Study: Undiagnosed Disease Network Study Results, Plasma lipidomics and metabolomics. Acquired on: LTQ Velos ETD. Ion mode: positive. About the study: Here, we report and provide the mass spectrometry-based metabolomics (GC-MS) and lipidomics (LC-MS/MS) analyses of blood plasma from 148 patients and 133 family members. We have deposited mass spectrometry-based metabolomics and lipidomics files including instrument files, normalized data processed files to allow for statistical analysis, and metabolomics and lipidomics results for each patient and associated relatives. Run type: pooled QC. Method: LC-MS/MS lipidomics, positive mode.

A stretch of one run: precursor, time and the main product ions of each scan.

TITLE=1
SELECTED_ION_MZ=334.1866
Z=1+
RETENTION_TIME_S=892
317.1195(100)
316.2087(94)
157.1932(34)
101.1291(30)
299.1722(30)
171.1396(30)
169.1914(26)
215.2080(21)
257.1997(21)
274.2238(19)
111.0429(18)
167.0396(18)
98.9947(18)
149.0628(18)

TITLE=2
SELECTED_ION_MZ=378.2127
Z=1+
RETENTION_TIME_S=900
360.1548(100)
361.2924(64)
99.0323(38)
157.1431(30)
115.1328(25)
113.0307(24)
318.2482(23)
248.2410(20)
141.1230(17)
111.0873(16)
123.0651(15)
343.2390(13)
311.1192(13)
101.1101(11)

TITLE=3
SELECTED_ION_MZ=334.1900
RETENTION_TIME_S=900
97.0645(100)
99.0439(91)
215.1279(77)
169.0862(69)
113.0599(65)
115.0749(53)
101.0596(44)
131.0702(25)
111.0802(22)
244.7358(22)
123.0797(21)
149.0586(20)
207.8787(18)
316.2270(18)

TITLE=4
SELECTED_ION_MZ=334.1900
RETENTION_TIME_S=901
317.1971(100)
316.2971(51)
215.0816(38)
97.0636(24)
169.1484(24)
113.0295(22)
157.1568(21)
99.0397(19)
171.1231(17)
299.2281(15)
115.1178(15)
149.0416(14)
167.1460(13)
204.2065(12)

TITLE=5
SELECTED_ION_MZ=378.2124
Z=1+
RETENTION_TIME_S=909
360.3813(100)
361.2390(97)
99.0883(54)
157.1180(47)
97.0616(40)
115.1095(39)
248.2519(30)
123.0692(29)
113.1360(18)
318.2673(18)
359.4305(16)
195.1739(16)
319.2912(16)
343.2645(16)

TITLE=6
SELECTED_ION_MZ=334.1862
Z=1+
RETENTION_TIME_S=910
317.1962(100)
316.2018(51)
97.0770(28)
215.1282(21)
171.0579(20)
299.1868(19)
113.1220(17)
169.1052(17)
149.1041(15)
101.0868(15)
115.1208(11)
99.0944(11)
157.1092(11)
125.0121(9)

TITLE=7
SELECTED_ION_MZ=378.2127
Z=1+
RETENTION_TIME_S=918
360.1701(100)
361.2435(66)
115.0550(35)
157.1030(33)
99.0680(30)
97.0776(28)
248.0705(27)
141.1486(21)
318.2747(21)
123.0722(16)
142.1246(14)
343.3682(14)
290.2630(11)
101.1289(11)

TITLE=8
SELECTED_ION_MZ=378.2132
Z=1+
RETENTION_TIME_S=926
361.1444(100)
360.2928(92)
156.9972(47)
97.0493(36)
115.0261(34)
248.2332(24)
141.0791(23)
318.2462(22)
359.3282(22)
113.0552(20)
101.1131(19)
123.0583(17)
111.1160(16)
343.3223(15)

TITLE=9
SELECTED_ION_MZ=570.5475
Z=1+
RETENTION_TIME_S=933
570.5523(100)
272.2752(10)
225.1984(5)
553.3951(4)
328.3943(2)
496.5926(2)
135.0932(1)
552.2750(1)
271.2160(1)
149.1247(1)
311.3539(1)

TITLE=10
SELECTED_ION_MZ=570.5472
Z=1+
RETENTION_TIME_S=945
272.3096(100)
225.2158(45)
553.4292(28)
254.3069(17)
328.3437(17)
496.5385(13)
514.4096(9)
135.1245(7)
271.3225(7)
552.3430(6)

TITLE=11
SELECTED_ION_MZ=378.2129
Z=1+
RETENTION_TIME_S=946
361.2154(100)
360.3434(84)
157.1208(37)
113.0307(33)
97.0630(33)
115.1455(32)
99.0874(32)
318.1728(31)
141.1653(30)
248.1844(29)
123.0665(23)
343.2246(22)
101.1362(20)
342.3013(17)

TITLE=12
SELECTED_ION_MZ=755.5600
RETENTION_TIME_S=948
570.5482(100)
184.0738(94)
185.0774(11)
272.2974(4)
359.3297(3)
225.2217(3)
346.3344(2)
299.2586(2)

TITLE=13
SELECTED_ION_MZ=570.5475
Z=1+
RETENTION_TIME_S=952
272.3051(100)
225.1950(45)
553.4370(15)
328.3632(15)
514.3035(14)
496.5406(11)
135.1053(8)
453.3566(5)

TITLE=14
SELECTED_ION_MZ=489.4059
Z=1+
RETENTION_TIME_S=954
431.3264(100)
471.3625(26)
480.8794(24)
472.3503(12)
377.1142(10)
328.2384(5)
317.1787(5)
429.3325(5)
445.3512(4)
327.2865(4)
401.0526(3)
454.2976(3)
447.3225(2)
335.2237(2)

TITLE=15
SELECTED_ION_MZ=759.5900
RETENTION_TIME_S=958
184.0738(100)
700.4647(16)
299.0621(14)
281.0516(12)
341.0153(11)
416.0386(10)
221.0863(10)
640.4340(10)
185.0770(9)
502.3250(8)
492.4811(8)
699.4626(7)
655.6694(7)
360.0298(6)

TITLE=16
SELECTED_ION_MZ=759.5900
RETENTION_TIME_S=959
741.4875(100)
700.4710(66)
629.1191(59)
504.0933(57)
742.4407(57)
281.0745(53)
699.5972(53)
701.4022(50)
503.2270(47)
618.7327(31)
724.5947(30)
729.7095(27)
430.1208(27)
429.0797(26)

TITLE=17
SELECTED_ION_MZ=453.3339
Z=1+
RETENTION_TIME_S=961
453.3273(100)
187.0415(92)
435.3875(19)
393.2000(8)
436.3551(5)
323.1069(5)
365.1925(4)
411.2701(4)
209.1216(3)
339.1377(3)
267.1963(3)
417.3540(2)
395.2545(2)
407.1876(2)

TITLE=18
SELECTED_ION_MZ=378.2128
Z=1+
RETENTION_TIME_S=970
360.3021(100)
361.2213(84)
99.0474(46)
248.1592(42)
157.0654(35)
113.1339(34)
115.1094(31)
318.2687(27)
111.1053(26)
141.0889(21)
123.1661(20)
101.0797(20)
343.2330(17)
334.2803(15)

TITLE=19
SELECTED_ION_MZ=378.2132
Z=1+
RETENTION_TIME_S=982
369.1764(100)
360.2497(56)
361.2355(46)
369.8293(29)
157.1291(20)
99.0383(19)
248.1103(16)
101.0499(15)
343.2426(14)
111.0711(14)
113.1420(13)
141.0925(12)
123.1002(10)
318.1239(10)

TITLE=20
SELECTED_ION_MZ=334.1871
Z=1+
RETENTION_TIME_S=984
317.1689(100)
316.1382(77)
215.1752(48)
157.0936(22)
97.0482(21)
169.0823(20)
109.0982(20)
299.2151(20)
171.1154(19)
113.0843(16)
115.1250(15)
99.0573(15)
149.0473(15)
274.1721(14)

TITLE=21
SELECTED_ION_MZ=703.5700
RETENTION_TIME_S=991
184.0268(100)
185.0443(28)
685.5874(17)
186.0470(10)
645.4007(6)
671.5366(5)
684.6307(5)
686.5675(4)
694.6938(2)

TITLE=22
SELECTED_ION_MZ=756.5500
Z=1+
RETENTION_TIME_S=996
184.0589(100)
185.0657(22)
186.0694(6)

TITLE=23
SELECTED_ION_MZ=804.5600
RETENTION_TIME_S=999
184.0577(100)
744.5660(11)
787.7104(8)
745.5797(6)
786.7678(4)
785.7162(2)
743.6232(2)

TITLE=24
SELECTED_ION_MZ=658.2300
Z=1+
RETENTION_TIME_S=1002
237.0799(100)
239.0767(41)
238.0806(30)
163.0610(7)
311.0995(6)
313.0963(4)
312.0997(3)

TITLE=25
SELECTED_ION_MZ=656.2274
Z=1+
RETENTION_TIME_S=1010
607.2202(100)
237.1364(15)
639.5417(13)
475.5302(4)
638.5603(4)
311.1398(3)
605.8815(3)
371.1178(2)

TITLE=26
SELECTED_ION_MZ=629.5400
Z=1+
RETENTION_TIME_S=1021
342.3276(100)
341.3619(84)
343.3103(21)
269.2411(8)
270.2334(7)
203.1984(3)
344.2602(3)
204.2112(2)
396.3703(2)

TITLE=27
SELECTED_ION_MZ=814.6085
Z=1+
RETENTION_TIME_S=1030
631.4705(100)
146.9822(40)
184.0740(20)
609.4893(20)
755.4626(12)
513.2380(5)
427.2222(2)
814.5989(2)

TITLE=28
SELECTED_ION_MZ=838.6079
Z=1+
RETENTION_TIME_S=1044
780.6475(100)
778.7013(18)
653.6945(18)
779.6942(13)
502.4606(5)
821.5665(5)
524.4023(5)
803.6068(3)
820.4332(3)
478.4018(2)
738.2860(2)

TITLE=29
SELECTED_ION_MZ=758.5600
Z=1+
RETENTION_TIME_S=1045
184.0658(100)
185.0525(20)
186.0404(6)

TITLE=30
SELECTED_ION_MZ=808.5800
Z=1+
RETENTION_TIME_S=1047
184.0701(100)
185.0620(18)
186.0986(2)
